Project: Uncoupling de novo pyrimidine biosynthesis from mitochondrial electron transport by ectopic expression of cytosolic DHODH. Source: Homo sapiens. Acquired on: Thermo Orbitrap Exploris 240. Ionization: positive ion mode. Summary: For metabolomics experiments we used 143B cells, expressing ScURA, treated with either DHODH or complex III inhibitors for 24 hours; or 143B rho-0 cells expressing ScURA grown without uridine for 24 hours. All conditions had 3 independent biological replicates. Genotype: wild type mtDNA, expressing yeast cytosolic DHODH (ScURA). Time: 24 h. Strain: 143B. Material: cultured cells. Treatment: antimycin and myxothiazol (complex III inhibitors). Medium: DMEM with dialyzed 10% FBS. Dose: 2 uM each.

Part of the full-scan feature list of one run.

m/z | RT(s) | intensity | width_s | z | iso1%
166.086 | 439 | 8.2e4 | 17 | - | -
103.087 | 439 | 7.9e4 | 12 | - | -
170.058 | 440 | 4.0e5 | 7 | - | -
132.066 | 440 | 3.6e5 | 10 | - | -
389.180 | 440 | 3.5e5 | 6 | - | -
74.096 | 440 | 3.5e5 | 21 | - | -
343.165 | 440 | 2.0e5 | 11 | - | -
252.077 | 440 | 1.7e5 | 7 | - | -
310.133 | 440 | 1.7e5 | 10 | - | -
106.086 | 440 | 1.6e5 | 11 | - | -
332.186 | 440 | 1.1e5 | 14 | - | -
204.123 | 440 | 1.1e5 | 7 | - | -
245.107 | 440 | 1.0e5 | 11 | - | -
117.066 | 440 | 7.6e4 | 11 | - | -
162.076 | 440 | 6.6e4 | 9 | - | -
230.096 | 441 | 8.3e5 | 9 | 1 | 13
194.118 | 441 | 4.6e5 | 42 | - | -
213.094 | 441 | 1.3e5 | 6 | - | -
405.190 | 441 | 1.0e5 | 9 | - | -
193.611 | 441 | 8.9e4 | 7 | - | -
131.081 | 441 | 8.5e4 | 12 | - | -
283.190 | 441 | 8.1e4 | 12 | - | -
148.043 | 442 | 5.8e5 | 8 | - | -
203.053 | 442 | 5.3e5 | 7 | - | -
335.095 | 442 | 4.5e5 | 7 | - | -
226.180 | 442 | 2.3e5 | 31 | - | -
327.008 | 442 | 2.2e5 | 36 | - | -
261.121 | 442 | 2.0e5 | 7 | - | -
370.052 | 442 | 1.9e5 | 11 | - | -
100.112 | 442 | 1.3e5 | 19 | - | -
193.095 | 442 | 1.2e5 | 6 | - | -
284.135 | 442 | 1.1e5 | 11 | - | -
122.081 | 442 | 8.5e4 | 7 | - | -
263.074 | 442 | 8.0e4 | 5 | - | -
190.082 | 442 | 6.9e4 | 7 | - | -
244.118 | 442 | 6.5e4 | 8 | - | -
221.007 | 442 | 6.3e4 | 5 | - | -
195.123 | 443 | 8.3e5 | 6 | 1 | 13
133.074 | 443 | 5.9e5 | 9 | - | -
284.080 | 443 | 3.6e5 | 11 | - | -
212.089 | 443 | 2.0e5 | 12 | - | -
91.052 | 443 | 1.5e5 | 7 | - | -
212.088 | 443 | 1.4e5 | 8 | - | -
383.116 | 443 | 1.3e5 | 5 | - | -
212.064 | 443 | 1.3e5 | 7 | - | -
255.232 | 443 | 8.3e4 | 11 | - | -
95.060 | 443 | 7.8e4 | 16 | - | -
267.144 | 443 | 7.7e4 | 5 | - | -
460.240 | 443 | 7.6e4 | 7 | - | -
157.988 | 443 | 7.3e4 | 7 | - | -
114.066 | 443 | 6.1e4 | 6 | - | -
132.080 | 444 | 3.0e5 | 6 | - | -
156.981 | 444 | 1.3e5 | 11 | - | -
311.124 | 444 | 1.3e5 | 10 | - | -
89.107 | 444 | 1.2e5 | 32 | - | -
180.087 | 444 | 1.1e5 | 13 | - | -
314.269 | 444 | 8.6e4 | 11 | - | -
133.083 | 444 | 8.0e4 | 12 | - | -
172.133 | 444 | 6.9e4 | 8 | - | -
168.065 | 444 | 6.5e4 | 9 | - | -
686.098 | 445 | 9.2e5 | 10 | 1 | 26
688.115 | 445 | 2.8e5 | 8 | - | -
72.081 | 445 | 2.1e5 | 34 | - | -
328.187 | 445 | 1.8e5 | 9 | - | -
708.080 | 445 | 1.5e5 | 8 | - | -
587.176 | 445 | 1.4e5 | 16 | - | -
436.150 | 445 | 1.3e5 | 9 | - | -
710.096 | 445 | 8.7e4 | 5 | - | -
172.097 | 445 | 7.4e4 | 14 | - | -
374.215 | 445 | 7.3e4 | 10 | - | -
213.148 | 445 | 6.9e4 | 11 | - | -
251.124 | 446 | 1.0e6 | 11 | 1 | 9
101.071 | 446 | 8.3e5 | 4 | - | -
213.095 | 446 | 1.7e5 | 24 | - | -
220.118 | 446 | 8.5e4 | 7 | - | -
388.254 | 446 | 6.6e4 | 10 | - | -
235.634 | 447 | 3.9e5 | 9 | 2 | 33
340.154 | 447 | 3.7e5 | 12 | - | -
83.060 | 447 | 3.2e5 | 10 | - | -
298.097 | 447 | 1.8e5 | 15 | - | -
520.183 | 447 | 1.2e5 | 7 | - | -
264.253 | 447 | 8.2e4 | 8 | - | -
684.203 | 447 | 6.2e4 | 9 | - | -
405.209 | 447 | 9.7e5 | 9 | 1 | 17
156.991 | 447 | 9.7e4 | 20 | - | -
77.023 | 447 | 6.7e4 | 6 | - | -
191.040 | 448 | 3.4e5 | 6 | - | -
541.161 | 448 | 3.4e5 | 9 | 1 | 16
352.055 | 448 | 2.7e5 | 8 | - | -
498.124 | 448 | 2.1e5 | 8 | - | -
659.139 | 448 | 1.9e5 | 6 | - | -
275.135 | 448 | 1.2e5 | 6 | - | -
377.203 | 448 | 1.2e5 | 6 | - | -
228.196 | 448 | 1.1e5 | 35 | - | -
195.138 | 448 | 8.9e4 | 6 | - | -
239.200 | 448 | 8.4e4 | 7 | - | -
198.124 | 448 | 8.1e4 | 12 | - | -
150.113 | 448 | 7.5e4 | 11 | - | -
197.154 | 448 | 6.5e4 | 12 | - | -
637.157 | 449 | 5.5e5 | 6 | - | -
